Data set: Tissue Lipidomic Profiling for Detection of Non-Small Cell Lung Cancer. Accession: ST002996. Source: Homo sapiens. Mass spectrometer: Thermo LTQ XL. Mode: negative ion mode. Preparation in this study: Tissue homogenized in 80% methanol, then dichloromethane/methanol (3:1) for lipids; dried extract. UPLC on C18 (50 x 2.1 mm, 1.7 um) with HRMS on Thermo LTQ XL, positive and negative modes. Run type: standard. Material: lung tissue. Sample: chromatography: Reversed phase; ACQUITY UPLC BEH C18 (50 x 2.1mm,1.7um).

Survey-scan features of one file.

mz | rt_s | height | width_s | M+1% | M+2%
145.0508 | 473 | 6.5e4 | 23 | - | -
112.9844 | 475 | 7.7e6 | 17 | - | -
141.0198 | 475 | 8.2e4 | 40 | - | -
249.9782 | 484 | 1.8e5 | 8 | - | -
235.9261 | 484 | 1.1e5 | 8 | - | -
307.9341 | 484 | 8.8e4 | 13 | - | -
112.9844 | 488 | 7.5e6 | 11 | - | -
145.0508 | 493 | 6.2e4 | 19 | - | -
269.9602 | 495 | 2.6e5 | 8 | - | -
249.9783 | 495 | 2.2e5 | 8 | - | -
305.9370 | 495 | 2.0e5 | 8 | - | -
144.0269 | 495 | 1.6e5 | 268 | - | -
235.9261 | 495 | 1.0e5 | 8 | - | -
271.9573 | 495 | 8.1e4 | 17 | - | -
280.9973 | 499 | 8.0e4 | 129 | - | -
112.9811 | 499 | 6.9e4 | 40 | - | -
134.8936 | 501 | 2.1e5 | 45 | - | -
197.8517 | 501 | 6.4e4 | 357 | - | -
650.5492 | 505 | 1.1e5 | 13 | 42 | -
112.9844 | 507 | 8.0e6 | 23 | - | -
701.5461 | 507 | 1.8e5 | 13 | 46 | -
633.5589 | 507 | 1.1e5 | 13 | 49 | -
145.0510 | 507 | 6.1e4 | 17 | - | -
115.9195 | 509 | 2.8e5 | 81 | - | -
358.9523 | 512 | 6.1e4 | 167 | - | -
146.0238 | 516 | 3.9e5 | 38 | - | -
501.0926 | 520 | 1.6e5 | 121 | - | -
145.0506 | 522 | 6.1e4 | 21 | - | -
112.9844 | 526 | 7.8e6 | 13 | - | -
116.9273 | 539 | 1.3e5 | 143 | - | -
100.9323 | 539 | 7.1e4 | 135 | - | -
294.9511 | 539 | 6.0e4 | 25 | - | -
101.9796 | 546 | 7.0e4 | 209 | - | -
115.9195 | 550 | 3.1e5 | 62 | - | -
212.9106 | 550 | 2.2e5 | 136 | - | -
136.8906 | 552 | 8.9e4 | 110 | - | -
122.0348 | 558 | 9.0e4 | 215 | - | -
112.9884 | 563 | 5.9e4 | 70 | - | -
269.9603 | 571 | 2.0e5 | 8 | - | -
271.9574 | 571 | 7.3e4 | 23 | - | -
260.7722 | 573 | 5.9e4 | 82 | - | -
112.9844 | 575 | 7.6e6 | 28 | - | -
146.0238 | 578 | 4.0e5 | 51 | 12 | -
249.9783 | 582 | 5.3e5 | 8 | - | -
235.9260 | 582 | 3.4e5 | 8 | - | -
132.8668 | 582 | 3.3e5 | 19 | - | -
231.9316 | 582 | 3.0e5 | 8 | - | -
305.9371 | 582 | 2.5e5 | 8 | 9 | 56
187.9413 | 582 | 1.7e5 | 8 | - | -
174.8283 | 582 | 1.5e5 | 98 | - | -
144.9225 | 582 | 8.6e4 | 144 | - | -
610.5428 | 584 | 1.3e5 | 15 | 42 | -
678.5305 | 584 | 9.2e4 | 15 | 51 | -
146.0238 | 588 | 3.5e5 | 20 | - | -
600.5140 | 588 | 6.2e4 | 11 | - | -
112.9844 | 593 | 7.8e6 | 13 | - | -
174.8283 | 593 | 1.2e5 | 48 | - | -
207.0677 | 594 | 8.0e4 | 205 | - | -
158.9746 | 599 | 3.8e5 | 136 | - | -
146.0238 | 607 | 3.7e5 | 20 | - | -
112.9844 | 616 | 8.4e6 | 6 | - | -
145.0509 | 617 | 7.1e4 | 43 | - | -
112.9844 | 621 | 8.1e6 | 6 | - | -
146.0238 | 625 | 3.9e5 | 8 | - | -
197.9627 | 627 | 5.9e5 | 366 | - | -
131.0352 | 632 | 7.0e4 | 52 | - | -
103.9753 | 633 | 6.7e4 | 296 | - | -
149.9936 | 634 | 1.1e5 | 480 | - | -
112.9844 | 635 | 8.3e6 | 6 | - | -
146.0238 | 635 | 3.9e5 | 26 | - | -
112.9807 | 637 | 6.9e4 | 33 | - | -
132.8668 | 639 | 3.0e5 | 18 | - | -
235.9260 | 639 | 8.9e4 | 5 | - | -
112.9844 | 642 | 7.9e6 | 7 | - | -
112.9844 | 646 | 8.2e6 | 22 | - | -
249.9783 | 653 | 2.4e5 | 5 | - | -
136.8622 | 653 | 2.2e5 | 5 | - | -
231.9317 | 653 | 2.0e5 | 6 | - | -
235.9261 | 653 | 2.0e5 | 5 | - | -
160.8412 | 653 | 1.7e5 | 6 | - | -
305.9373 | 653 | 1.5e5 | 6 | - | -
269.9603 | 653 | 1.4e5 | 6 | - | -
162.8382 | 653 | 1.4e5 | 7 | - | -
174.8283 | 653 | 1.2e5 | 42 | - | -
210.8838 | 653 | 1.2e5 | 8 | - | -
187.9413 | 653 | 1.1e5 | 5 | - | -
307.9341 | 653 | 8.9e4 | 9 | - | -
274.9606 | 653 | 8.3e4 | 18 | - | -
212.8816 | 653 | 6.6e4 | 15 | - | -
187.8606 | 653 | 5.9e4 | 7 | - | -
132.8668 | 663 | 2.6e5 | 14 | - | -
112.9844 | 672 | 8.1e6 | 13 | - | -
146.0238 | 680 | 3.8e5 | 38 | - | -
145.0507 | 682 | 7.3e4 | 12 | - | -
141.0199 | 683 | 1.1e5 | 129 | - | -
112.9844 | 685 | 8.6e6 | 14 | - | -
139.0060 | 685 | 1.1e5 | 186 | - | -
131.0354 | 685 | 6.1e4 | 29 | - | -
112.9844 | 696 | 8.7e6 | 11 | - | -
137.0234 | 696 | 1.5e5 | 306 | - | -
145.0508 | 702 | 7.3e4 | 21 | - | -
112.9843 | 706 | 8.3e6 | 6 | - | -
112.9843 | 712 | 8.0e6 | 5 | - | -
145.0510 | 716 | 5.9e4 | 7 | - | -
119.0239 | 723 | 1.7e5 | 781 | - | -
265.0547 | 725 | 7.1e4 | 80 | - | -
269.9602 | 729 | 1.6e5 | 6 | - | -
305.9370 | 729 | 1.2e5 | 6 | - | -
249.9782 | 729 | 1.1e5 | 6 | - | -
145.0506 | 732 | 6.1e4 | 20 | - | -
112.9844 | 737 | 8.1e6 | 7 | - | -
132.8668 | 739 | 3.4e5 | 75 | - | -
112.9843 | 741 | 7.9e6 | 4 | - | -
231.9316 | 746 | 3.0e5 | 6 | - | -
187.9413 | 746 | 1.7e5 | 5 | - | -
249.9782 | 746 | 1.2e5 | 11 | - | -
235.9259 | 746 | 1.0e5 | 5 | - | -
145.0508 | 747 | 6.0e4 | 22 | - | -
112.9844 | 748 | 8.0e6 | 8 | - | -
146.0238 | 749 | 3.7e5 | 67 | - | -
132.8668 | 752 | 2.7e5 | 11 | - | -
269.9603 | 752 | 2.6e5 | 5 | - | -
305.9372 | 752 | 2.2e5 | 5 | - | -
249.9782 | 752 | 1.7e5 | 5 | - | -
307.9340 | 752 | 1.4e5 | 5 | - | -
235.9260 | 752 | 1.2e5 | 5 | - | -
271.9574 | 752 | 8.2e4 | 9 | - | -
146.0237 | 763 | 3.9e5 | 5 | - | -
145.0509 | 767 | 6.9e4 | 21 | - | -
191.9457 | 767 | 6.1e4 | 86 | - | -
112.9844 | 768 | 7.9e6 | 9 | - | -
163.9074 | 768 | 9.2e4 | 201 | - | -
132.8668 | 772 | 4.8e5 | 27 | - | -
224.8033 | 772 | 4.7e5 | 193 | - | -
249.9783 | 772 | 3.5e5 | 5 | - | -
134.8639 | 772 | 3.0e5 | 27 | - | -
226.8011 | 772 | 2.9e5 | 194 | - | -
269.9603 | 772 | 2.6e5 | 5 | - | -
235.9261 | 772 | 2.3e5 | 5 | - | -
305.9372 | 772 | 1.8e5 | 5 | - | -
136.8622 | 772 | 1.6e5 | 20 | - | -
307.9342 | 772 | 1.6e5 | 5 | - | -
316.7395 | 772 | 1.2e5 | 196 | - | -
271.9574 | 772 | 7.2e4 | 11 | - | -
146.9378 | 772 | 6.4e4 | 8 | - | -
228.7986 | 772 | 5.9e4 | 68 | - | -
145.0506 | 781 | 6.4e4 | 11 | - | -
112.9844 | 782 | 7.9e6 | 16 | - | -
107.0238 | 782 | 1.7e5 | 129 | - | -
305.9371 | 785 | 1.4e5 | 5 | 20 | -
141.0198 | 788 | 9.7e4 | 65 | - | -
126.9039 | 792 | 7.8e5 | 25 | - | -
146.0238 | 793 | 4.3e5 | 42 | - | -
112.9890 | 794 | 6.1e4 | 7 | - | -
174.8283 | 795 | 1.2e5 | 133 | - | -
262.7691 | 796 | 7.2e4 | 47 | - | -
215.8374 | 796 | 6.2e4 | 11 | - | -
521.0941 | 799 | 5.9e4 | 25 | - | -
112.9843 | 800 | 1.0e7 | 13 | - | -
126.9039 | 801 | 1.0e6 | 13 | - | -
128.0090 | 803 | 7.2e5 | 82 | - | -
471.0660 | 803 | 7.1e4 | 25 | - | -
146.9602 | 803 | 6.4e4 | 68 | - | -
174.9554 | 804 | 1.0e6 | 327 | - | -
138.0186 | 804 | 1.3e5 | 59 | - | -
340.1301 | 806 | 5.9e4 | 48 | - | -
743.5522 | 807 | 7.7e4 | 20 | 33 | -
812.6240 | 807 | 6.9e4 | 13 | - | -
112.9843 | 808 | 1.1e7 | 8 | - | -
137.0234 | 808 | 1.7e5 | 174 | - | -
778.6185 | 808 | 8.2e4 | 8 | - | -
250.1450 | 808 | 7.9e4 | 38 | - | -
557.0948 | 808 | 6.8e4 | 8 | - | -
808.6312 | 809 | 1.4e5 | 38 | - | -
728.5330 | 809 | 9.9e4 | 21 | - | -
782.6151 | 810 | 1.2e5 | 25 | - | -
175.9588 | 810 | 5.9e4 | 76 | - | -
128.0090 | 811 | 7.1e5 | 7 | 7 | -
663.5692 | 811 | 7.6e4 | 9 | - | -
152.0344 | 811 | 6.6e4 | 67 | - | -
126.9039 | 813 | 1.0e6 | 7 | - | -
148.0506 | 813 | 9.3e4 | 36 | - | -
809.6342 | 813 | 8.4e4 | 20 | - | -
181.1368 | 813 | 6.9e4 | 23 | - | -
731.6170 | 813 | 6.2e4 | 14 | - | -
189.0076 | 814 | 2.9e5 | 163 | - | -
139.0060 | 814 | 1.7e5 | 62 | - | -
212.9874 | 814 | 1.3e5 | 28 | - | -
366.9404 | 814 | 8.5e4 | 32 | - | -
730.6130 | 814 | 8.2e4 | 8 | - | -
294.1795 | 814 | 8.0e4 | 7 | - | -
207.9757 | 814 | 6.8e4 | 9 | - | -
145.0502 | 814 | 6.3e4 | 35 | - | -
154.9728 | 815 | 2.7e5 | 514 | - | -
341.1264 | 815 | 2.4e5 | 106 | - | -
121.0395 | 815 | 1.9e5 | 166 | - | -
742.5487 | 815 | 1.6e5 | 20 | - | -
367.2647 | 815 | 1.0e5 | 9 | - | -
700.9091 | 815 | 9.4e4 | 73 | - | -
753.5322 | 815 | 8.9e4 | 5 | - | -
